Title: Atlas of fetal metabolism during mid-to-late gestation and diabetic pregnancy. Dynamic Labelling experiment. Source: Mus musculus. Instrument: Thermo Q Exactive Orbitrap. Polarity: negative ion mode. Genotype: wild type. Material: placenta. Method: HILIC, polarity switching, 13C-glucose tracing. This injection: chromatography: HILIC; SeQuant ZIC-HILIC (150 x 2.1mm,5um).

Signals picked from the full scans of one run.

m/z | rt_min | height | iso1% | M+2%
596.7627 | 20.19 | 1.0e4 | - | -
151.0499 | 20.19 | 7.9e3 | - | -
134.9841 | 20.24 | 4.8e4 | - | -
166.0604 | 20.24 | 1.4e4 | - | -
212.9741 | 20.24 | 8.6e3 | - | -
340.8670 | 20.24 | 8.3e3 | - | -
206.9103 | 20.30 | 7.7e3 | - | -
118.9502 | 20.30 | 7.6e3 | - | -
196.9274 | 20.35 | 9.2e3 | - | -
105.0543 | 20.41 | 8.5e3 | - | -
127.0135 | 20.46 | 7.6e3 | - | -
337.8661 | 20.52 | 2.8e4 | - | -
147.0286 | 20.58 | 1.2e4 | - | -
123.9006 | 20.58 | 1.0e4 | - | -
296.8742 | 20.63 | 3.8e4 | - | -
338.8632 | 20.63 | 1.6e4 | - | -
436.8383 | 20.63 | 1.0e4 | - | -
76.9810 | 20.63 | 8.9e3 | - | -
370.8507 | 20.69 | 2.2e4 | - | -
430.8174 | 20.69 | 1.7e4 | - | -
592.7923 | 20.69 | 8.9e3 | - | -
465.8111 | 20.69 | 8.8e3 | - | -
548.8283 | 20.69 | 8.4e3 | - | -
508.8359 | 20.69 | 7.8e3 | - | -
414.8438 | 20.74 | 8.3e4 | - | -
330.8587 | 20.74 | 3.0e4 | - | -
208.9335 | 20.74 | 2.5e4 | - | -
210.9306 | 20.74 | 1.3e4 | - | -
377.1409 | 20.74 | 7.9e3 | - | -
118.0076 | 20.80 | 8.9e4 | - | -
332.8955 | 20.80 | 5.6e4 | - | -
162.9560 | 20.80 | 1.8e4 | - | -
166.0604 | 20.80 | 1.6e4 | - | -
286.9113 | 20.80 | 1.1e4 | - | -
135.0284 | 20.80 | 8.7e3 | - | -
233.9356 | 20.85 | 1.8e4 | - | -
173.0807 | 20.85 | 9.5e3 | - | -
380.8609 | 20.85 | 9.4e3 | - | -
489.8616 | 20.85 | 8.0e3 | - | -
195.9507 | 20.91 | 1.1e4 | - | -
411.0884 | 20.91 | 1.0e4 | - | -
195.0498 | 20.91 | 8.9e3 | - | -
568.8368 | 20.96 | 9.0e3 | - | -
315.8843 | 21.02 | 5.2e4 | - | -
427.8207 | 21.02 | 8.0e3 | - | -
474.8228 | 21.07 | 1.0e4 | - | -
432.8257 | 21.13 | 9.9e3 | - | -
152.0009 | 21.13 | 7.9e3 | - | -
166.0458 | 21.24 | 9.0e3 | - | -
133.0128 | 21.29 | 1.3e4 | - | -
290.8875 | 21.29 | 1.3e4 | - | -
294.9107 | 21.35 | 1.2e5 | - | -
220.9474 | 21.35 | 1.6e4 | - | -
347.8576 | 21.35 | 1.3e4 | - | -
272.9413 | 21.35 | 1.0e4 | - | -
171.0762 | 21.35 | 8.1e3 | - | -
155.0447 | 21.35 | 7.8e3 | - | -
234.9562 | 21.41 | 1.9e4 | - | -
166.0604 | 21.41 | 1.6e4 | - | -
514.8160 | 21.41 | 1.4e4 | - | -
354.8773 | 21.46 | 1.2e5 | - | -
378.8561 | 21.46 | 1.5e4 | - | -
306.9207 | 21.46 | 9.7e3 | - | -
194.9511 | 21.52 | 2.0e5 | - | -
336.8668 | 21.52 | 1.6e5 | - | -
176.9404 | 21.52 | 9.2e4 | - | -
377.8406 | 21.52 | 1.6e4 | - | -
256.9227 | 21.52 | 9.7e3 | - | -
414.8565 | 21.57 | 2.0e4 | - | -
294.9226 | 21.57 | 2.0e4 | - | -
354.8894 | 21.57 | 1.2e4 | - | -
574.7814 | 21.57 | 1.2e4 | - | -
570.8090 | 21.57 | 1.1e4 | - | -
434.8624 | 21.57 | 9.4e3 | - | -
483.9455 | 21.57 | 9.1e3 | - | -
274.9367 | 21.57 | 8.2e3 | - | -
94.9822 | 21.63 | 1.4e4 | - | -
380.8608 | 21.63 | 8.1e3 | - | -
116.0783 | 21.63 | 7.8e3 | - | -
94.0076 | 21.68 | 1.1e4 | - | -
340.9080 | 21.68 | 9.4e3 | - | -
94.9948 | 21.68 | 8.4e3 | - | -
138.0658 | 21.68 | 8.1e3 | - | -
194.9634 | 21.74 | 3.8e4 | - | -
552.7999 | 21.74 | 2.5e4 | - | -
465.8107 | 21.79 | 9.1e3 | - | -
426.8224 | 21.79 | 8.6e3 | - | -
153.0907 | 21.85 | 7.6e3 | - | -
488.8617 | 21.90 | 4.1e4 | - | -
492.8336 | 21.90 | 3.1e4 | 25 | -
470.8516 | 21.90 | 2.2e4 | - | -
469.9763 | 21.90 | 1.6e4 | - | -
343.0623 | 21.90 | 1.4e4 | - | -
436.8684 | 21.90 | 1.4e4 | - | -
567.8383 | 21.90 | 1.3e4 | - | -
195.0499 | 21.90 | 7.9e3 | - | -
155.9580 | 21.96 | 2.4e4 | - | -
166.0604 | 21.96 | 1.9e4 | - | -
394.8584 | 21.96 | 1.4e4 | - | -
174.9657 | 21.96 | 1.0e4 | - | -
250.9179 | 21.96 | 9.4e3 | - | -
592.7922 | 21.96 | 8.5e3 | - | -
194.0810 | 21.96 | 7.6e3 | - | -
310.9136 | 22.01 | 6.0e4 | - | -
358.8914 | 22.01 | 1.2e4 | - | -
356.8742 | 22.01 | 1.2e4 | - | -
352.8820 | 22.07 | 4.1e4 | - | -
354.9020 | 22.07 | 2.7e4 | - | -
644.8159 | 22.07 | 1.7e4 | - | -
173.9685 | 22.07 | 1.6e4 | - | -
411.0884 | 22.07 | 1.4e4 | - | -
252.9511 | 22.07 | 1.2e4 | - | -
192.9145 | 22.07 | 1.2e4 | - | -
292.8742 | 22.07 | 1.2e4 | - | -
374.8765 | 22.07 | 9.9e3 | - | -
141.0655 | 22.07 | 8.0e3 | - | -
448.8696 | 22.12 | 5.4e4 | 25 | -
255.9178 | 22.12 | 4.1e4 | - | -
316.8816 | 22.12 | 3.4e4 | - | -
430.8586 | 22.12 | 2.8e4 | - | -
447.9947 | 22.12 | 2.6e4 | - | -
630.7764 | 22.12 | 2.6e4 | - | -
276.9255 | 22.12 | 2.4e4 | - | -
136.9476 | 22.12 | 2.2e4 | - | -
432.8542 | 22.12 | 1.4e4 | - | -
214.9379 | 22.12 | 1.4e4 | - | -
334.8842 | 22.12 | 1.2e4 | - | -
492.8607 | 22.12 | 1.2e4 | - | -
198.9484 | 22.12 | 1.1e4 | - | -
740.8040 | 22.12 | 9.3e3 | - | -
220.8861 | 22.12 | 7.9e3 | - | -
232.9361 | 22.18 | 1.7e5 | - | -
392.8620 | 22.18 | 9.3e4 | - | -
484.8780 | 22.18 | 4.5e4 | 27 | 19
566.8388 | 22.18 | 4.3e4 | - | -
214.9255 | 22.18 | 3.2e4 | - | -
526.8464 | 22.18 | 2.8e4 | 30 | -
332.9078 | 22.18 | 2.5e4 | - | -
288.0695 | 22.18 | 1.8e4 | - | -
525.9709 | 22.18 | 1.8e4 | - | -
652.7584 | 22.18 | 1.4e4 | - | -
333.8950 | 22.18 | 1.1e4 | - | -
408.8357 | 22.18 | 9.0e3 | - | -
480.8328 | 22.18 | 8.6e3 | - | -
293.9153 | 22.18 | 8.0e3 | - | -
314.9097 | 22.18 | 7.8e3 | - | -
93.0000 | 22.18 | 7.5e3 | - | -
191.0185 | 22.23 | 1.5e5 | 10 | -
154.9708 | 22.23 | 1.1e5 | - | -
292.9156 | 22.23 | 7.2e4 | - | -
388.8906 | 22.23 | 4.0e4 | 22 | -
252.9437 | 22.23 | 3.8e4 | - | -
111.0073 | 22.23 | 2.9e4 | - | -
507.9610 | 22.23 | 1.8e4 | - | -
412.8608 | 22.23 | 1.3e4 | - | -
314.8970 | 22.23 | 1.2e4 | - | -
366.0463 | 22.23 | 1.1e4 | - | -
441.8503 | 22.23 | 1.1e4 | - | -
466.8675 | 22.23 | 1.1e4 | - | -
508.8356 | 22.23 | 1.0e4 | - | -
166.0457 | 22.23 | 9.2e3 | - | -
232.9484 | 22.29 | 5.5e4 | - | -
162.9560 | 22.29 | 2.9e4 | - | -
276.9428 | 22.29 | 1.6e4 | - | -
311.9130 | 22.29 | 1.1e4 | - | -
532.8511 | 22.29 | 8.3e3 | - | -
96.9913 | 22.29 | 7.6e3 | - | -
251.9463 | 22.35 | 5.7e4 | - | -
410.8846 | 22.35 | 2.8e4 | - | -
198.9655 | 22.35 | 2.1e4 | - | -
662.8269 | 22.35 | 1.6e4 | - | -
210.9251 | 22.35 | 1.3e4 | - | -
274.9175 | 22.35 | 1.2e4 | - | -
292.9031 | 22.35 | 9.9e3 | - | -
409.8973 | 22.35 | 9.8e3 | - | -
444.0234 | 22.35 | 9.0e3 | - | -
607.9205 | 22.35 | 8.4e3 | - | -
352.8944 | 22.35 | 7.6e3 | - | -
118.9406 | 22.35 | 7.6e3 | - | -
270.8925 | 22.40 | 3.2e4 | - | -
256.9149 | 22.40 | 3.0e4 | - | -
392.8746 | 22.40 | 2.6e4 | - | -
274.8910 | 22.40 | 1.4e4 | - | -
312.9026 | 22.40 | 1.2e4 | - | -
71.0124 | 22.40 | 9.3e3 | - | -
120.9880 | 22.40 | 8.7e3 | - | -
568.8364 | 22.40 | 8.7e3 | - | -
370.8923 | 22.46 | 4.6e4 | 16 | -
548.8281 | 22.51 | 1.1e4 | - | -
212.9742 | 22.51 | 1.0e4 | - | -
181.0606 | 22.51 | 9.1e3 | - | -
196.9273 | 22.51 | 7.9e3 | - | -
96.9959 | 22.57 | 1.2e4 | - | -
388.0286 | 22.57 | 1.2e4 | - | -
131.0699 | 22.57 | 1.0e4 | - | -
94.9885 | 22.57 | 9.0e3 | - | -
489.8614 | 22.57 | 8.5e3 | - | -
126.0182 | 22.57 | 7.7e3 | - | -
272.9289 | 22.63 | 1.3e4 | - | -
85.0029 | 22.68 | 9.5e3 | - | -
631.7758 | 22.68 | 9.3e3 | - | -
113.0342 | 22.73 | 2.8e4 | - | -
97.0393 | 22.73 | 2.0e4 | - | -
94.0284 | 22.73 | 1.2e4 | - | -
224.9147 | 22.73 | 8.4e3 | - | -
103.0023 | 22.73 | 7.9e3 | - | -
547.9535 | 22.79 | 2.0e4 | - | -
569.9356 | 22.79 | 1.3e4 | - | -
114.9502 | 22.84 | 2.9e4 | - | -
180.0323 | 22.84 | 1.1e4 | - | -
127.0135 | 22.84 | 9.9e3 | - | -
268.9236 | 22.90 | 4.6e4 | - | -
125.0342 | 22.90 | 4.6e4 | - | -
312.9131 | 22.90 | 3.7e4 | - | -
166.0604 | 22.90 | 2.9e4 | - | -
110.0345 | 22.90 | 2.8e4 | - | -
95.0236 | 22.90 | 2.8e4 | - | -
350.8691 | 22.90 | 2.2e4 | - | -
164.0451 | 22.90 | 2.1e4 | - | -
152.0451 | 22.90 | 2.1e4 | - | -
139.0498 | 22.90 | 2.0e4 | - | -
123.0185 | 22.90 | 2.0e4 | - | -
150.0295 | 22.90 | 1.8e4 | - | -
140.0451 | 22.90 | 1.6e4 | - | -
100.0026 | 22.90 | 1.4e4 | - | -
154.0608 | 22.90 | 1.1e4 | - | -
109.0393 | 22.96 | 1.9e5 | 6 | -
312.0102 | 22.96 | 9.7e4 | - | -
294.9025 | 22.96 | 8.2e4 | - | -
334.8950 | 22.96 | 7.6e4 | - | -
377.9815 | 22.96 | 6.7e4 | - | -
148.0502 | 22.96 | 6.3e4 | - | -
122.0345 | 22.96 | 6.3e4 | - | -
134.9717 | 22.96 | 5.7e4 | - | -
136.0501 | 22.96 | 4.7e4 | - | -
121.0392 | 22.96 | 4.2e4 | - | -
310.8766 | 22.96 | 4.2e4 | - | -
156.9537 | 22.96 | 4.2e4 | - | -
290.0284 | 22.96 | 4.0e4 | - | -
417.9739 | 22.96 | 3.7e4 | - | -
272.0179 | 22.96 | 2.6e4 | - | -
92.0240 | 22.96 | 2.6e4 | - | -
108.0187 | 22.96 | 2.4e4 | - | -
119.0236 | 22.96 | 2.4e4 | - | -
175.0611 | 22.96 | 2.4e4 | - | -
124.0502 | 22.96 | 2.4e4 | - | -
400.8665 | 22.96 | 2.3e4 | - | -
234.9320 | 22.96 | 2.2e4 | - | -
162.0658 | 22.96 | 2.1e4 | - | -
149.0455 | 22.96 | 1.9e4 | - | -
138.0294 | 22.96 | 1.9e4 | - | -
133.0393 | 22.96 | 1.8e4 | - | -
160.0502 | 22.96 | 1.7e4 | - | -
483.9457 | 22.96 | 1.7e4 | - | -
393.9553 | 22.96 | 1.6e4 | - | -
542.7904 | 22.96 | 1.6e4 | - | -
282.9101 | 22.96 | 1.3e4 | - | -
250.0358 | 22.96 | 1.2e4 | - | -
135.0186 | 22.96 | 1.1e4 | - | -
442.8312 | 22.96 | 1.1e4 | - | -
149.0342 | 22.96 | 9.7e3 | - | -
193.0716 | 22.96 | 9.5e3 | - | -
176.0451 | 22.96 | 9.4e3 | - | -
207.1379 | 23.01 | 1.2e5 | - | -
281.2477 | 23.01 | 1.2e5 | 19 | -
173.9561 | 23.01 | 1.1e5 | 13 | -
253.1436 | 23.01 | 8.4e4 | - | -
272.8824 | 23.01 | 8.4e4 | - | -
174.9534 | 23.01 | 7.8e4 | - | -
155.9455 | 23.01 | 7.2e4 | - | -
195.9046 | 23.01 | 7.1e4 | - | -
473.2809 | 23.01 | 6.3e4 | - | -
156.9427 | 23.01 | 4.8e4 | - | -
234.1489 | 23.01 | 4.7e4 | - | -
319.2303 | 23.01 | 4.7e4 | - | -
281.1498 | 23.01 | 4.1e4 | - | -
233.9231 | 23.01 | 3.6e4 | - | -
118.0032 | 23.01 | 3.6e4 | - | -
351.1915 | 23.01 | 3.1e4 | - | -
360.8869 | 23.01 | 3.0e4 | - | -
260.9282 | 23.01 | 3.0e4 | - | -
151.0750 | 23.01 | 2.9e4 | - | -
271.2272 | 23.01 | 2.0e4 | - | -
415.8437 | 23.01 | 2.0e4 | - | -
273.8824 | 23.01 | 1.7e4 | - | -
374.8513 | 23.01 | 1.7e4 | - | -
176.9280 | 23.01 | 1.3e4 | - | -
293.8901 | 23.01 | 1.1e4 | - | -
80.0104 | 23.01 | 1.1e4 | - | -
325.1832 | 23.07 | 1.9e5 | - | -
170.1172 | 23.07 | 1.7e5 | 10 | -
227.2005 | 23.07 | 1.6e5 | - | -
220.1457 | 23.07 | 1.4e5 | - | -
305.2146 | 23.07 | 1.3e5 | - | -
226.1801 | 23.07 | 9.6e4 | 14 | -
297.1520 | 23.07 | 9.1e4 | - | -
339.1986 | 23.07 | 8.6e4 | - | -
292.8906 | 23.07 | 4.6e4 | - | -
269.2478 | 23.07 | 4.6e4 | - | -
380.8611 | 23.07 | 4.2e4 | - | -
276.1960 | 23.07 | 4.1e4 | - | -
420.8534 | 23.07 | 3.0e4 | - | -
208.9334 | 23.07 | 2.9e4 | - | -
194.0810 | 23.07 | 2.9e4 | - | -
393.8613 | 23.07 | 2.4e4 | - | -
133.9902 | 23.07 | 2.4e4 | - | -
310.9011 | 23.07 | 2.2e4 | - | -
496.8360 | 23.07 | 2.1e4 | - | -
198.1487 | 23.07 | 2.1e4 | - | -
398.8718 | 23.07 | 2.1e4 | - | -
78.9655 | 23.07 | 2.0e4 | - | -
196.9019 | 23.07 | 1.8e4 | - | -
321.0103 | 23.07 | 1.8e4 | - | -
518.8178 | 23.07 | 1.5e4 | - | -
142.1223 | 23.07 | 1.2e4 | - | -
418.8584 | 23.07 | 1.0e4 | - | -
155.0811 | 23.07 | 9.8e3 | - | -
235.1804 | 23.12 | 8.5e4 | - | -
191.0184 | 23.12 | 5.7e4 | - | -
133.0644 | 23.12 | 5.5e4 | - | -
331.2663 | 23.12 | 5.2e4 | 20 | -
145.0504 | 23.12 | 3.3e4 | - | -
163.0609 | 23.12 | 3.0e4 | - | -
131.0350 | 23.12 | 2.9e4 | - | -
140.9848 | 23.12 | 2.1e4 | - | -
155.0004 | 23.12 | 1.3e4 | - | -
108.0553 | 23.12 | 1.1e4 | - | -
116.0240 | 23.12 | 1.1e4 | - | -
574.8124 | 23.12 | 9.9e3 | - | -
484.8779 | 23.18 | 8.3e4 | 25 | -
136.9415 | 23.18 | 3.7e4 | - | -
108.0205 | 23.18 | 2.6e4 | - | -
562.8547 | 23.18 | 2.1e4 | - | -
466.8675 | 23.18 | 1.8e4 | - | -
357.8828 | 23.18 | 1.6e4 | - | -
163.1114 | 23.23 | 1.8e5 | - | -
123.9006 | 23.23 | 6.4e4 | - | -
396.8637 | 23.23 | 4.6e4 | 28 | -
337.8970 | 23.23 | 3.7e4 | - | -
343.0622 | 23.23 | 3.3e4 | - | -
248.9724 | 23.23 | 3.1e4 | - | -
411.0882 | 23.23 | 3.1e4 | - | -
127.9467 | 23.23 | 2.7e4 | - | -
125.8987 | 23.23 | 2.3e4 | - | -
588.8515 | 23.23 | 2.2e4 | - | -
96.9587 | 23.23 | 2.2e4 | - | -
474.8406 | 23.23 | 1.9e4 | - | -
183.0802 | 23.23 | 1.8e4 | - | -
359.8791 | 23.23 | 1.3e4 | - | -
509.8775 | 23.23 | 1.1e4 | - | -
127.8959 | 23.23 | 8.5e3 | - | -
110.9384 | 23.23 | 8.3e3 | - | -
335.9009 | 23.28 | 4.2e4 | - | -
354.9199 | 23.28 | 1.5e4 | - | -
414.8745 | 23.28 | 1.2e4 | - | -
141.0655 | 23.28 | 1.1e4 | - | -
234.9127 | 23.28 | 9.6e3 | - | -
188.0917 | 23.28 | 7.8e3 | - | -
114.9348 | 23.34 | 1.6e5 | - | -
510.8740 | 23.34 | 3.6e4 | 32 | -
105.9345 | 23.34 | 2.4e4 | - | -
432.8971 | 23.34 | 2.3e4 | - | -
139.9367 | 23.34 | 2.2e4 | - | -
187.5147 | 23.34 | 1.5e4 | - | -
174.9456 | 23.34 | 1.1e4 | - | -
336.8973 | 23.39 | 1.6e5 | - | -
137.9391 | 23.39 | 1.6e5 | - | -
116.9330 | 23.39 | 6.0e4 | - | -
396.0243 | 23.39 | 4.6e4 | - | -
186.5170 | 23.39 | 3.7e4 | - | -
184.9366 | 23.39 | 3.5e4 | - | -
186.9320 | 23.39 | 1.4e4 | - | -
146.0444 | 23.39 | 1.2e4 | - | -
395.8674 | 23.39 | 1.2e4 | - | -
107.9327 | 23.39 | 1.0e4 | - | -
109.9406 | 23.45 | 3.1e4 | - | -
338.8937 | 23.45 | 2.0e4 | - | -
441.8700 | 23.45 | 1.4e4 | - | -
111.9360 | 23.45 | 1.2e4 | - | -
77.9682 | 23.50 | 2.8e4 | - | -
94.0284 | 23.50 | 1.0e4 | - | -
140.0090 | 23.50 | 9.7e3 | - | -
200.9106 | 23.50 | 7.8e3 | - | -
124.0059 | 23.56 | 3.8e4 | - | -
398.0197 | 23.56 | 2.6e4 | - | -
518.8473 | 23.56 | 1.1e4 | - | -
292.0614 | 23.56 | 1.1e4 | - | -
97.0281 | 23.56 | 8.1e3 | - | -
135.0661 | 23.61 | 7.7e3 | - | -
152.0372 | 23.67 | 1.8e4 | - | -
180.0323 | 23.72 | 5.0e4 | - | -
540.8292 | 23.72 | 1.4e4 | - | -
318.8865 | 23.72 | 8.9e3 | - | -
362.8936 | 23.72 | 8.2e3 | - | -
139.0386 | 23.72 | 7.6e3 | - | -
385.0181 | 23.78 | 1.1e4 | - | -
464.9952 | 23.78 | 8.0e3 | - | -
440.8707 | 23.83 | 4.1e4 | - | -
94.9762 | 23.83 | 1.5e4 | - | -
403.0285 | 23.89 | 4.5e4 | 27 | 72
